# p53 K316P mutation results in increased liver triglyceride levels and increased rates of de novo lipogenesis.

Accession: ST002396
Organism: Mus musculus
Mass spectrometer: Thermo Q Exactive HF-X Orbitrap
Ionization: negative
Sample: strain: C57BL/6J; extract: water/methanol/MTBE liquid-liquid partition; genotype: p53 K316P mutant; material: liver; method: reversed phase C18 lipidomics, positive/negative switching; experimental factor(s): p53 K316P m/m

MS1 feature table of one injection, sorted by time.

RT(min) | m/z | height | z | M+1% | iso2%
14.23 | 292.9838 | 1.3e5 | - | - | -
14.23 | 365.0040 | 1.2e5 | - | - | -
14.23 | 340.9843 | 1.2e5 | - | - | -
14.23 | 977.7839 | 1.2e5 | - | - | -
14.23 | 295.0008 | 1.1e5 | - | - | -
14.23 | 344.9975 | 1.1e5 | - | - | -
14.23 | 1543.9792 | 1.0e5 | - | - | -
14.23 | 743.5441 | 1.0e5 | - | - | -
14.23 | 364.9851 | 8.8e4 | - | - | -
14.23 | 305.0230 | 8.4e4 | - | - | -
14.23 | 411.0264 | 7.4e4 | - | - | -
14.23 | 228.9467 | 7.3e4 | - | - | -
14.25 | 1442.0132 | 2.4e5 | 1 | 92 | -
14.25 | 927.9484 | 2.1e5 | - | - | -
14.25 | 461.0041 | 1.4e5 | - | - | -
14.25 | 318.9820 | 1.2e5 | - | - | -
14.25 | 337.0097 | 1.0e5 | - | - | -
14.25 | 831.5978 | 1.0e5 | - | - | -
14.25 | 381.0164 | 9.0e4 | - | - | -
14.27 | 1035.8848 | 4.6e5 | 1 | 72 | -
14.27 | 954.8497 | 3.6e5 | 1 | 93 | -
14.27 | 1469.9458 | 2.8e5 | 1 | 113 | -
14.27 | 780.7475 | 2.1e5 | - | - | -
14.27 | 1415.9970 | 1.7e5 | 1 | 95 | -
14.27 | 204.9890 | 1.5e5 | - | - | -
14.27 | 770.5715 | 1.2e5 | - | - | -
14.27 | 567.0077 | 9.3e4 | - | - | -
14.27 | 310.1779 | 8.2e4 | - | - | -
14.27 | 343.0189 | 8.0e4 | - | - | -
14.27 | 505.0301 | 7.2e4 | - | - | -
14.30 | 1009.8711 | 3.7e5 | - | - | -
14.30 | 902.8196 | 2.1e5 | - | - | -
14.30 | 248.9606 | 1.7e5 | - | - | -
14.30 | 1497.9787 | 1.3e5 | - | - | -
14.30 | 347.0127 | 1.2e5 | - | - | -
14.30 | 425.2584 | 1.1e5 | - | - | -
14.30 | 744.5554 | 1.1e5 | - | - | -
14.30 | 315.0071 | 9.2e4 | - | - | -
14.32 | 383.0136 | 1.3e5 | - | - | -
14.32 | 791.5450 | 1.2e5 | - | - | -
14.32 | 355.0002 | 1.1e5 | - | - | -
14.32 | 477.0360 | 1.0e5 | - | - | -
14.32 | 479.0333 | 1.0e5 | - | - | -
14.32 | 458.9891 | 9.4e4 | - | - | -
14.32 | 473.0436 | 9.1e4 | - | - | -
14.34 | 1198.8191 | 1.5e5 | - | - | -
14.34 | 517.0110 | 1.2e5 | - | - | -
14.34 | 501.0364 | 1.1e5 | - | - | -
14.34 | 559.0391 | 1.1e5 | - | - | -
14.34 | 496.0998 | 1.0e5 | - | - | -
14.34 | 349.0095 | 1.0e5 | - | - | -
14.34 | 469.0103 | 9.7e4 | - | - | -
14.34 | 478.9948 | 9.4e4 | - | - | -
14.34 | 448.9862 | 8.4e4 | - | - | -
14.34 | 584.9975 | 8.4e4 | - | - | -
14.34 | 379.0199 | 7.3e4 | - | - | -
14.37 | 218.7239 | 2.3e5 | - | - | -
14.37 | 845.0741 | 1.7e5 | - | - | -
14.37 | 1228.8315 | 1.2e5 | - | - | -
14.37 | 543.0471 | 1.1e5 | - | - | -
14.37 | 353.0041 | 1.1e5 | - | - | -
14.37 | 533.0047 | 1.1e5 | - | - | -
14.37 | 529.0304 | 8.6e4 | - | - | -
14.37 | 275.1664 | 8.3e4 | - | - | -
14.37 | 648.0479 | 7.9e4 | - | - | -
14.39 | 1431.0158 | 9.1e5 | - | - | -
14.39 | 242.1762 | 5.7e5 | - | - | -
14.39 | 723.4795 | 3.1e5 | - | - | -
14.39 | 727.5104 | 3.0e5 | 2 | 61 | -
14.39 | 862.5850 | 2.8e5 | - | - | -
14.39 | 392.9975 | 1.6e5 | - | - | -
14.39 | 1459.0426 | 1.2e5 | - | - | -
14.39 | 447.0267 | 1.2e5 | - | - | -
14.39 | 909.0369 | 1.1e5 | - | - | -
14.39 | 493.0301 | 1.0e5 | - | - | -
14.39 | 733.0332 | 9.5e4 | - | - | -
14.39 | 471.0260 | 8.9e4 | - | - | -
14.39 | 434.9888 | 8.6e4 | - | - | -
14.39 | 221.8422 | 8.5e4 | - | - | -
14.39 | 344.9789 | 7.4e4 | - | - | -
14.39 | 294.9822 | 6.1e4 | - | - | -
14.41 | 927.7675 | 7.0e5 | 1 | 69 | 21
14.41 | 714.5033 | 6.6e5 | 2 | 82 | -
14.41 | 339.0070 | 1.4e5 | - | - | -
14.41 | 500.9980 | 9.8e4 | - | - | -
14.41 | 397.0300 | 9.5e4 | - | - | -
14.41 | 345.0161 | 7.6e4 | - | - | -
14.41 | 507.0267 | 6.6e4 | - | - | -
14.43 | 487.0204 | 1.6e5 | - | - | -
14.43 | 481.0105 | 1.3e5 | - | - | -
14.43 | 1156.3881 | 1.2e5 | - | - | -
14.43 | 443.0142 | 9.6e4 | - | - | -
14.43 | 225.1490 | 7.9e4 | - | - | -
14.43 | 229.0721 | 7.8e4 | - | - | -
14.43 | 514.9948 | 7.8e4 | - | - | -
14.46 | 1004.8671 | 4.5e5 | 1 | 88 | -
14.46 | 1432.0189 | 4.3e5 | 1 | 41 | -
14.46 | 1084.9099 | 2.3e5 | - | - | -
14.46 | 863.5963 | 1.4e5 | - | - | -
14.46 | 898.6072 | 1.4e5 | - | - | -
